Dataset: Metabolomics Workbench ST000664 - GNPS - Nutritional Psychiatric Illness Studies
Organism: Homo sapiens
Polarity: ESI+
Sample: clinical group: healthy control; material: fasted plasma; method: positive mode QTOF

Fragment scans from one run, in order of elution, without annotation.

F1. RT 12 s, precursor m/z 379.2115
214.9405 100
149.0139 41
258.9406 34
256.9488 28
232.9494 13
256.9854 13
276.9562 10
318.9791 8
196.9332 8
154.9232 8
274.9938 8
318.9585 6
172.9314 5
379.2060 4

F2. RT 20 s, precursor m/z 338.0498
179.0294 100
177.0329 96
71.0346 21
88.0593 17
285.0284 9
73.0306 5
283.0357 5
105.0825 4
230.0312 4

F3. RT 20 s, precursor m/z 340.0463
179.0398 100
181.0371 37
177.0425 35
71.0385 15
88.0644 13
287.0397 11
73.0351 9
90.0626 9
232.0423 6
285.0485 4

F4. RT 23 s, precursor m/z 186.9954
104.9927 100
112.8955 82
186.9949 20

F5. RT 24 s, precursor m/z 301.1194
136.9401 100
218.9435 34
202.9700 6

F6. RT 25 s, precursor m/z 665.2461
665.2473 100
292.8757 42
308.8449 28
332.8929 27
234.9175 27
316.9200 26
136.9401 24
294.8690 23
315.1312 20
566.7500 19
647.2352 19
647.2134 17
529.2007 17
564.9216 17
318.9214 17
112.8956 17
587.2217 16
566.9342 15

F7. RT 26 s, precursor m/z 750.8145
292.8745 100
750.8063 98
570.8387 61
554.8543 58
472.8549 48
316.9188 31
652.8392 31
332.8941 24
488.8303 22
456.8773 21
308.8531 19
586.7910 18
136.9388 17
112.8950 16
652.7932 16
276.9016 15
234.9153 14
496.8912 14

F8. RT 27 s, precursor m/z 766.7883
766.7855 100
292.8759 75
488.8268 50
570.8286 48
586.8043 45
472.8576 41
308.8506 31
668.8063 30
316.9205 26
234.9140 24
390.8504 20
374.8786 17
112.8948 16
332.8954 14
668.8323 13
218.9421 12
496.8991 12
414.8996 12

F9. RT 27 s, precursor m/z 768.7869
768.7834 100
572.8340 55
294.8744 53
392.9092 52
490.8316 48
588.8085 47
292.8760 38
670.8044 26
474.8521 25
392.8441 24
310.8463 21
234.9185 21
708.7591 20
670.8312 20
308.8497 18
572.8849 18
488.8258 16
316.9165 15

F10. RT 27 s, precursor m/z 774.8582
774.8574 100
316.9202 83
496.8999 61
578.9017 59
594.8707 54
676.8799 35
480.9254 28
218.9436 23
300.9479 21
234.9155 20
332.8970 19
414.8952 16
398.9211 16
136.9404 14
512.8732 9
610.8552 8
480.7581 8
578.7410 6

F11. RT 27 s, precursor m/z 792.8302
792.8323 100
612.8526 58
596.8725 54
316.9198 52
514.8705 49
318.9178 39
498.8966 33
416.8988 30
332.8941 26
414.9022 26
234.9160 24
594.8871 24
334.8950 21
512.8740 21
694.8452 18
496.8987 18
694.8715 17
610.8576 15

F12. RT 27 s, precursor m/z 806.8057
610.8511 100
332.8954 91
512.8733 74
806.8011 74
234.9182 60
316.9200 55
528.8475 42
414.8982 38
626.8128 33
708.8237 32
430.8761 16
708.7834 13
136.9402 13
218.9435 12
512.8060 10
708.9047 10
610.7667 9
528.9115 5

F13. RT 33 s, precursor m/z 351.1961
351.1919 100
252.9196 28
307.2082 2
253.1038 2

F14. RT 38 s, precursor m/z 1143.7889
393.2867 100
768.5397 82
376.2599 56
751.5133 27
1143.7887 18

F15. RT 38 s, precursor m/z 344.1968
59.0632 100
344.1989 84
286.1451 71
327.0807 45
201.0550 32
215.0222 6
135.0437 5
327.1986 5
85.0288 5
152.0611 4
173.0602 4
98.9874 4

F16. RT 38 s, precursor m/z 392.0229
332.0525 100
376.2596 78
288.0642 12
189.1655 10
331.0324 10
331.0511 10
226.0576 7
150.0254 7
269.0413 6
270.0416 4
149.0183 4

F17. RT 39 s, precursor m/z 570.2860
570.2901 100
195.0357 97
116.9673 12

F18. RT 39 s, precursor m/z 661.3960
286.1447 100
661.3922 26
376.2575 11
201.0543 8

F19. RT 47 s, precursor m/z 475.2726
376.2613 100
475.2735 41
100.1133 10
59.0627 6

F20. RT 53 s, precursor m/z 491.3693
491.3622 100
392.2538 49
473.3531 14
308.1964 14
374.2405 11
195.0351 8
368.9966 6
437.3349 6
455.3441 4
308.2105 4
207.1149 4
59.0641 3
376.2526 3
431.1749 3
100.1181 3
409.1942 3
473.3858 3
433.3345 2

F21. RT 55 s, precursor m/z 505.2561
505.2581 100
393.0919 48
449.1460 47
59.0614 14
447.2194 14
447.1954 13
445.0040 12
337.0195 7
384.9716 6
445.1320 4
425.3615 4
384.9574 4

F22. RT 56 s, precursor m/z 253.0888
195.0364 100
116.9683 66
59.0630 45
253.0909 14
134.9790 6

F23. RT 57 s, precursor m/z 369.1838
313.1241 100
369.1866 94
257.0560 16
83.0488 15
59.0644 11

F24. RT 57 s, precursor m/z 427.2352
427.2334 100
59.0629 44
232.9889 26
391.3156 16
366.9969 10
409.3114 6
409.3485 5
390.9828 4
195.0347 4
252.0896 3
250.9905 3
392.2942 3
363.3303 2
135.1178 2
233.1101 2

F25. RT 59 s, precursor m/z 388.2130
371.1989 100
315.1359 74
388.2138 58
175.0144 26
129.0577 10
371.3253 9
259.0707 7
371.3118 6
231.0817 4

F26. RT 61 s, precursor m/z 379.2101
214.9523 100
149.0196 69
256.9685 45
318.9780 33
258.9628 23
261.1565 20
101.0658 14
196.9422 14
57.0752 12
179.0900 11
59.0612 9
362.2684 8
256.9903 7
111.1011 7
59.0664 5

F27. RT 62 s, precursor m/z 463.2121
463.2099 100
381.1070 24
59.0618 23
365.1355 12
376.2485 6
342.0192 5
427.3198 4
195.0359 4
445.3331 4
380.9554 3
207.0359 3
430.0973 2
446.2271 2
341.0227 2
365.1220 2
342.0034 2
403.1358 1
298.9483 1

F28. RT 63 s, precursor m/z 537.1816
195.0359 100
537.1810 17
116.9676 13
501.3934 6
519.4132 5
223.1728 5
502.3917 4

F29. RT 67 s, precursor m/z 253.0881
195.0356 100
116.9675 64
59.0628 35
253.0896 9
114.9509 5
134.9783 5

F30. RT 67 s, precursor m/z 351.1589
277.0842 100
193.0661 78
231.0839 28
233.0589 23
259.0843 21
202.0704 12
319.2215 11
246.8622 10
247.0729 10
333.2757 8
232.9765 7
203.0748 6

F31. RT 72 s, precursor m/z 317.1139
317.1175 100
256.9642 88
282.2510 29
274.9716 12
98.9750 8
264.2392 6
59.0600 5

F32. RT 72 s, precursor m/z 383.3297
383.3337 100
301.1382 22
325.2780 8
59.0708 3
245.0794 3
241.0030 3
365.3228 3
366.2959 2
130.9329 2
121.0604 2
322.9904 1
347.0360 1

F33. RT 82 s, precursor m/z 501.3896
501.3957 100
483.3918 26
171.1207 23
59.0637 7

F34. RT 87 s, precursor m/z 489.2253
489.2283 100
59.0628 37
237.0797 17
195.0365 8
472.3488 5
392.3492 4
472.3308 4
418.3829 4
429.0193 3
409.3717 3
369.1864 2
209.1196 2
135.0828 2
233.1901 2

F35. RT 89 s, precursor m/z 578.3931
520.3387 100
578.3873 15
184.0736 12
451.1644 11
561.2722 8
502.3272 6

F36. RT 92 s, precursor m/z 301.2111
301.2122 100
180.9778 31
240.9942 16
240.2335 13
283.1744 11
284.2891 9
240.9828 8
255.2110 7
188.9974 7
284.2320 4
284.2707 4
133.0976 4
284.1767 3
59.0632 3
241.0321 3
132.9364 3
197.0992 3
283.1100 2

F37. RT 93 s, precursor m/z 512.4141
512.4153 100
327.2030 46
495.3992 18
133.0863 11
459.3915 8
89.0607 8
441.3663 7
477.3896 5
177.1117 5
477.4089 3
318.1859 3
417.3805 2
232.9823 2
327.2896 2

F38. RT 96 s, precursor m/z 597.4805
597.4822 100
59.0628 28
535.2907 22
104.1083 13
479.2631 11
537.2864 9
497.3401 7
518.3287 6
162.9452 6
580.1500 6
433.1676 4
285.0119 4
184.0734 4
478.2514 4
313.2695 3
475.2248 3
459.3585 3
579.5110 2

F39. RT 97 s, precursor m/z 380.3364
195.1235 100
363.3150 52
380.3369 47
89.0616 15
133.0849 15
149.0222 6
177.1140 5
344.2596 5

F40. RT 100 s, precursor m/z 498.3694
184.0738 100
480.3359 58
185.0768 49
186.0788 36
104.1083 26
105.1108 9
124.9999 8
86.0973 7
315.2789 6

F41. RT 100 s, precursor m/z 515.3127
515.3129 100
478.3260 18
104.1081 11
313.2716 7
485.7826 6
478.2610 3
162.9469 3
184.0745 3
431.1843 2
240.0979 2
419.2539 2
449.1990 2
476.7695 2
295.1966 1
316.9509 1
475.2068 1
419.1887 1
359.1862 1

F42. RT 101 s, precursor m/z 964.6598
518.3209 100
964.6513 14
459.2472 11
496.3390 6

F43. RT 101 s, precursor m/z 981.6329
981.6222 100
535.2941 63
534.2900 42
518.3171 34
534.3069 33
535.3184 20
496.3369 17
533.5956 7
519.3096 7
788.4832 5

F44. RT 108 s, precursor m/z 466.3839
431.3505 100
449.3643 69
413.3435 65
389.3424 27
403.3564 16
305.2155 11
272.2560 11
395.3303 11
279.2327 10
224.1715 7
448.2845 5
291.2308 5
385.3433 5
187.1474 5

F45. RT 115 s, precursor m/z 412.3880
218.0244 100
217.0183 81
412.3887 71
59.0626 52
232.9820 19
352.0396 16
395.2476 15
100.1134 13
151.0270 9
149.0255 8
219.0637 6
146.8742 5

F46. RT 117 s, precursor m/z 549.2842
549.2859 100
59.0626 18
184.0746 5
435.1613 2
435.1789 2
355.2821 2
195.0398 2
229.0091 2
547.5343 1
185.0733 1
491.2339 1
325.2045 1
104.1069 1
531.3660 1

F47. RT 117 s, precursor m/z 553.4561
553.4609 100
59.0621 31
493.2825 15
195.0478 9
493.2386 9
536.4255 8
517.4670 8
491.3097 7
518.4033 6
535.3931 4
493.1572 4
493.3045 4
536.3977 2
320.1909 2

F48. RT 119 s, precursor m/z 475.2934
377.0848 100
195.0358 86
475.2969 60
363.1693 50
419.2284 45
433.1389 39
433.1587 39
319.1894 33
363.1872 18
251.0487 15
376.2649 12
281.1349 10
116.9711 10
439.3553 10
307.1012 5

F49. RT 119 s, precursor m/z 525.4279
525.4289 100
507.3641 46
59.0635 27
186.0750 25
185.0682 24
184.0722 24
507.4370 23
359.1938 19
507.3401 17
104.1091 17
405.1701 10
405.1900 10
124.9974 9
186.0811 7
87.0987 5

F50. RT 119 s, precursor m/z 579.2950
579.2927 100
59.0626 15
561.4996 8
561.3823 6
519.2258 5
325.1988 5
465.1781 5
217.0190 4
521.4158 4
195.0387 3
435.1655 3
523.0978 3
238.9916 2
385.2891 2
373.2281 2
355.2207 2
259.0107 2
519.2083 2

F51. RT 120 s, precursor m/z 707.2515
427.0121 100
707.2473 91
457.1511 30
445.0218 29
513.2114 22
513.2391 11
324.9123 10
232.9824 6

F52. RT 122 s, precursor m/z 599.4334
319.1947 100
599.4355 83
337.2065 17
59.0626 4

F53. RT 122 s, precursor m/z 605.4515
325.2113 100
217.0181 27
411.0447 19
605.4595 10
195.0399 4

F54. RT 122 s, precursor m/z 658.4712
641.4722 100
319.1934 80
378.2333 66
658.4627 56
459.2791 56
133.0938 30
451.2154 30
475.3000 23
532.3276 19
89.0613 6
183.2104 6
473.2637 5
378.2585 4
377.2504 4

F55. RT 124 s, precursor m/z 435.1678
435.1725 100
229.0032 63
183.0392 16
374.9987 13
379.1071 11
117.0073 10
165.0291 9
314.9804 8
59.0625 7
135.0217 7
147.0211 4
195.0388 4
417.3241 4
159.0250 3

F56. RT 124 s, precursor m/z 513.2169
457.1514 100
513.2164 83
184.0729 34
186.0771 19
185.0779 17
496.4008 17
319.1998 11
495.3401 9
104.1068 9
495.3675 8
187.0849 8
232.9819 8
452.9787 5
195.0380 4
460.3741 4
148.8911 4

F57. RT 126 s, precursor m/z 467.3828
404.3617 100
414.3459 65
432.3600 64
467.3846 42
450.3604 31
390.3376 14
319.2621 11
403.3569 9
59.0617 7
280.2320 7
413.3437 6
409.3877 6
222.1702 6
279.2346 5
100.1146 4

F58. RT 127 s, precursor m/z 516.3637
516.3610 100
457.2885 80
413.2776 24
184.0705 22
327.2839 19
161.0176 13
333.2980 8
104.1118 7

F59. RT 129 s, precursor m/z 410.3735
410.3743 100
59.0627 53
149.0235 18
393.2261 7

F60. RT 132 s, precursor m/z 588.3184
588.3201 100
433.1523 28
100.1120 15
377.0890 6
528.1908 2
321.0321 2
244.9977 1
489.2297 1

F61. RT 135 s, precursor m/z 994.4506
489.2169 100
433.1522 37
994.4498 35
506.2418 30
377.0915 21
865.2969 10
977.4160 7

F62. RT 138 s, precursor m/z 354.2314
295.1943 100
354.2360 35
313.2080 16
296.1975 15
175.1331 6
103.0760 5
293.0143 4

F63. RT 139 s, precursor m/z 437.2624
377.1959 100
295.1945 73
355.2137 24
313.2074 21
437.2580 17
395.2138 16
59.0630 15
336.2200 11
373.2303 6
355.2606 5

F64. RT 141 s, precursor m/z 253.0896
195.0356 100
116.9681 64
59.0630 38
253.0902 12
134.9778 4

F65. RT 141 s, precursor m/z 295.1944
295.1937 100
237.0821 15
195.0338 10
116.9676 10
56.9681 1
221.1248 1
71.9533 1
278.1824 1
134.9810 1
196.0413 1

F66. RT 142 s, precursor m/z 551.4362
295.1941 100
551.4329 83
313.2071 22
491.2372 5

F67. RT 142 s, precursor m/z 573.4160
573.4188 100
453.1847 35
317.1781 12
513.3249 10
195.0378 8
471.1940 6
469.1364 4
555.4334 4
513.2258 3
471.2312 2
454.1853 2
379.2798 2
443.3608 2

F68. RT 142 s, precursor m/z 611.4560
295.1937 100
551.4314 89
313.2030 24
611.4508 20
576.4688 11
355.2133 9
594.4772 7
558.4504 7
280.2352 5
569.4341 4

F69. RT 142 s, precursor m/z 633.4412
633.4460 100
573.4140 98
591.4266 16
377.1943 13
395.2063 7

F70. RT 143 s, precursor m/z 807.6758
551.4367 100
807.6710 65
295.1930 48
613.4392 23
489.2209 18
313.2086 17
569.4437 12
747.4742 11
490.2237 10
649.3955 7
491.2370 6
490.2521 6
747.3522 5
232.9775 4

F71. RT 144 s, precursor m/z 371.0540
371.0557 100
195.0368 78
116.9673 46
329.0113 23
59.0624 21
268.2592 15
310.9883 10
268.9488 7
232.9833 7
353.0371 6
311.0053 6
152.9911 4
59.0711 4
252.9687 3

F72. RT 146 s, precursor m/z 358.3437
341.0950 100
59.0628 56
256.9641 29
358.3471 26
274.9694 8
165.0712 5
247.0490 5
323.1732 4
152.0623 4

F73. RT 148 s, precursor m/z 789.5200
195.0352 100
789.5126 95
401.1931 33
595.4288 27
546.3325 17
547.3400 12
595.2426 12
726.2438 11
546.3578 10
595.4662 10
487.2937 9
217.0147 7
546.3765 6
729.3612 5
727.2397 5

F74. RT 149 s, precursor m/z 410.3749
149.0231 100
410.3748 71
59.0630 45
393.2299 37
217.0185 14
279.1622 10
113.1311 8
167.0324 8
321.2143 7
261.1458 7
393.3035 5
